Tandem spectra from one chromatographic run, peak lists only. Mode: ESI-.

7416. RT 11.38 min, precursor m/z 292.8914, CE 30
#m/z|Intensity
232.924|17
274.881|100
292.891|26

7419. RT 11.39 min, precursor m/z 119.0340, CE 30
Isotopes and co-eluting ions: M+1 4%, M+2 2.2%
#m/z|Intensity
52.927|87
53.920|99
77.942|86
84.947|100
92.896|92

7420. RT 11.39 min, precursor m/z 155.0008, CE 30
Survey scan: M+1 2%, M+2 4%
#m/z|Intensity
59.013|100
136.936|3

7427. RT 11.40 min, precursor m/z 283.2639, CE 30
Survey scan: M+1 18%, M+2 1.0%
#m/z|Intensity
283.264|100

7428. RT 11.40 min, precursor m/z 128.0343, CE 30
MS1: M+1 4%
#m/z|Intensity
82.029|2
85.961|1
128.034|100

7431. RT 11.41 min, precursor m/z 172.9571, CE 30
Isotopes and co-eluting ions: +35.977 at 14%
#m/z|Intensity
76.969|1
154.822|1
154.947|100
155.946|1
172.957|13

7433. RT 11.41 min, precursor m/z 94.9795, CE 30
#m/z|Intensity
76.925|1
76.969|100
94.980|29

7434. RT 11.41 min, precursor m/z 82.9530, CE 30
#m/z|Intensity
66.958|4
81.034|1
82.953|100

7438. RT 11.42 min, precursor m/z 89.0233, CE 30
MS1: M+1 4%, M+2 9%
#m/z|Intensity
60.992|1
62.002|1
67.905|1
71.013|2
81.937|1
87.008|1
89.023|100

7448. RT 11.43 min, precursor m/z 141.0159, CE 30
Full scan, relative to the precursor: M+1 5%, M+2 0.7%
#m/z|Intensity
59.013|100
83.961|4
85.889|4
94.000|3
121.992|4

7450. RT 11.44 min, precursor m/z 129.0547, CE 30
#m/z|Intensity
71.046|31
83.049|54
85.028|75
105.913|36
129.055|100

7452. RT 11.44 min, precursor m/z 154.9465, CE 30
#m/z|Intensity
59.013|100
136.936|2
154.946|26

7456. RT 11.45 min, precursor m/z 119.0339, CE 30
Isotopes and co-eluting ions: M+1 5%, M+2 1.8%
#m/z|Intensity
52.333|52
55.709|58
67.184|59
84.389|54
91.247|64
94.029|100
103.807|63
109.883|60

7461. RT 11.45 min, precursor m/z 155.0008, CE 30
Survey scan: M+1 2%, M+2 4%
#m/z|Intensity
58.983|2
59.013|100
59.043|1
136.936|3

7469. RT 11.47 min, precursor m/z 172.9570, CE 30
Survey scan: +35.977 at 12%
#m/z|Intensity
76.969|1
154.946|100
155.946|1
172.957|14

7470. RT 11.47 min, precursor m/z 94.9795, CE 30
#m/z|Intensity
76.969|100
94.980|29

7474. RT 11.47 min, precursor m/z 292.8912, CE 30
#m/z|Intensity
232.924|19
274.881|100
292.891|26

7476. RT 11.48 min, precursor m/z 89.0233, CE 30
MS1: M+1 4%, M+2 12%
#m/z|Intensity
60.992|2
71.013|3
76.080|1
78.970|1
80.101|1
87.008|2
89.023|100

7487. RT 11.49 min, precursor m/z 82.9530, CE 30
#m/z|Intensity
66.958|4
82.953|100

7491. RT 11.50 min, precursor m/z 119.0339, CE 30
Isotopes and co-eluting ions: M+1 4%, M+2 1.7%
#m/z|Intensity
50.455|62
61.632|64
68.266|62
72.063|65
72.215|70
94.029|100
100.728|68
101.213|62
107.283|73
114.217|64

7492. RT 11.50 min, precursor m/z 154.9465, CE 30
#m/z|Intensity
58.983|1
59.013|100
136.936|3
154.946|32

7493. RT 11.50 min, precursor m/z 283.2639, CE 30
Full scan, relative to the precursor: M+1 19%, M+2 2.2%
#m/z|Intensity
78.958|1
283.264|100

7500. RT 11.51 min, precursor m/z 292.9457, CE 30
#m/z|Intensity
232.924|17
274.881|100

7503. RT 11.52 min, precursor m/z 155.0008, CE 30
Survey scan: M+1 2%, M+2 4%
#m/z|Intensity
58.983|2
59.013|100
136.936|3

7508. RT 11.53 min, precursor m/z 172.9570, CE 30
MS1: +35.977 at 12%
#m/z|Intensity
76.969|1
136.936|1
154.822|1
154.946|100
172.957|14

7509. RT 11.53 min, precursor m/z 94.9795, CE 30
#m/z|Intensity
76.925|2
76.969|100
94.980|27

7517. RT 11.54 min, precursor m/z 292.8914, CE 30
#m/z|Intensity
232.924|18
274.881|100
292.891|24

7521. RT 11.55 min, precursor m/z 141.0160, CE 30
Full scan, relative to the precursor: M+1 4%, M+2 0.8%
#m/z|Intensity
59.013|100
59.795|3
63.377|4
71.727|4
75.516|3
89.598|3
96.865|4
110.029|4
110.622|4
119.321|3

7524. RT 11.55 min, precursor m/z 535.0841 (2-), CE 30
#m/z|Intensity
78.958|100
128.034|16
143.045|19
371.050|13
408.011|39
426.022|17
451.017|13
516.798|12
644.146|13
718.114|14

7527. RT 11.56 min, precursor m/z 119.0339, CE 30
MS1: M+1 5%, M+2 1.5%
#m/z|Intensity
54.961|69
59.013|77
85.877|100

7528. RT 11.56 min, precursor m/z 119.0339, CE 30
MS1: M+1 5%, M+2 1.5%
#m/z|Intensity
61.760|13
64.744|11
65.934|13
66.195|11
77.510|13
78.958|100
88.775|11
94.029|13
97.485|11
105.543|14

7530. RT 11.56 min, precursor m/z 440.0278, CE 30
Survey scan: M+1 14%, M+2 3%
#m/z|Intensity
78.913|1
78.958|100
150.041|4
156.935|1
270.968|3
404.007|7
422.017|50

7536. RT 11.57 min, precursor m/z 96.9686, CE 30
#m/z|Intensity
78.913|1
78.958|100
96.969|24

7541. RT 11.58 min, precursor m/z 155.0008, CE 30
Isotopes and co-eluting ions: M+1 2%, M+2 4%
#m/z|Intensity
58.983|1
59.013|100
78.958|10
96.969|1
136.936|3

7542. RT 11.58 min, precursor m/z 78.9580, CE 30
#m/z|Intensity
78.913|1
78.958|100

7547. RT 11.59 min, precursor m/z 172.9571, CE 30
#m/z|Intensity
76.969|1
154.947|100
155.946|1
172.957|13

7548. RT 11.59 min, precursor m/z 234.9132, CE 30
#m/z|Intensity
78.958|19
216.902|16
234.913|100

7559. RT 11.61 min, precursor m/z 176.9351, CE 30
#m/z|Intensity
78.913|2
78.958|100
80.962|4
158.925|27
176.935|50

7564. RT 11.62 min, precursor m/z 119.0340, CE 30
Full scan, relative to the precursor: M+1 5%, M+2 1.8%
#m/z|Intensity
78.958|93
79.956|100
91.124|47
93.910|48
94.029|97

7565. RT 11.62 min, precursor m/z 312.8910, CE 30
#m/z|Intensity
78.958|10
276.870|39
294.880|100

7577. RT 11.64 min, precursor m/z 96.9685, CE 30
#m/z|Intensity
78.958|100
96.969|24

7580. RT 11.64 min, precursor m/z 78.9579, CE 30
#m/z|Intensity
78.913|2
78.958|100
79.002|1
79.005|1

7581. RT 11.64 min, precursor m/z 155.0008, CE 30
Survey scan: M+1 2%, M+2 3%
#m/z|Intensity
58.983|2
59.013|100
59.043|1
78.958|2
136.936|2

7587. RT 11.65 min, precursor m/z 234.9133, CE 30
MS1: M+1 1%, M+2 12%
#m/z|Intensity
78.958|20
216.902|17
234.913|100

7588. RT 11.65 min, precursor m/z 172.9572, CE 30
#m/z|Intensity
76.969|1
154.947|100
155.946|1
172.957|14

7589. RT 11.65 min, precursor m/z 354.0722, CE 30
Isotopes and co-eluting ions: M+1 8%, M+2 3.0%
#m/z|Intensity
78.958|13
96.969|100
242.080|2
335.839|1

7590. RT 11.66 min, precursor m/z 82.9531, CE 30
#m/z|Intensity
66.958|4
82.953|100

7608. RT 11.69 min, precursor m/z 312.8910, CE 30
#m/z|Intensity
78.958|9
276.870|37
294.880|100

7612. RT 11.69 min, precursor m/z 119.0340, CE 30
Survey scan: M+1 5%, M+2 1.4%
#m/z|Intensity
56.665|49
59.562|49
60.732|42
65.335|46
68.856|42
74.379|45
79.956|100
91.969|43
104.575|42
110.682|51

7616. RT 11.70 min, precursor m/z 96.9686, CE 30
#m/z|Intensity
78.913|2
78.958|100
96.969|25

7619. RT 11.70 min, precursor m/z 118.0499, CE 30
#m/z|Intensity
59.013|69
72.008|57
73.029|30
74.024|41
74.032|46
91.029|33
100.925|100
118.050|26

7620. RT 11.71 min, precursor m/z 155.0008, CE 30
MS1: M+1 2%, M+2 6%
#m/z|Intensity
58.983|1
59.013|100
136.936|2

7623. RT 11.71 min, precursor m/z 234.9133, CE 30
#m/z|Intensity
78.958|19
216.903|17
234.913|100

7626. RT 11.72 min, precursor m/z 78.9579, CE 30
#m/z|Intensity
78.913|1
78.958|100
79.002|1
79.005|1

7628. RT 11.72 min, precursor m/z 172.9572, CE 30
#m/z|Intensity
76.969|1
136.936|1
154.822|1
154.946|100
172.957|13

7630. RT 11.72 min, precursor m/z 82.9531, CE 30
#m/z|Intensity
66.958|4
82.953|100

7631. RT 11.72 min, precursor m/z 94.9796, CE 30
#m/z|Intensity
76.969|100
79.956|1
94.980|33

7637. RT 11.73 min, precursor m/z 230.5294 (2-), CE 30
#m/z|Intensity
71.013|5
78.958|100
115.003|15
134.046|14
172.524|20
206.068|45
208.534|8
266.089|9
346.056|6
382.100|11

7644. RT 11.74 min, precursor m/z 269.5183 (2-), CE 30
#m/z|Intensity
78.958|100
115.003|12
134.046|10
206.068|16
251.508|3
260.513|3
326.056|3
398.077|6
424.056|5
442.067|22

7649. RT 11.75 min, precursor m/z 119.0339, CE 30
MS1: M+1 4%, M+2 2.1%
#m/z|Intensity
51.146|74
51.650|74
52.184|73
53.882|62
94.029|90
107.278|100

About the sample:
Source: Mus musculus
MS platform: Thermo Q Exactive HF-X Orbitrap
Material: Liver
Treatment: fasting 18 h
Method: HILIC negative mode
Extract: acetonitrile/methanol/water 4/4/2
Genotype: hepatic Pptc7 knockout
Dataset: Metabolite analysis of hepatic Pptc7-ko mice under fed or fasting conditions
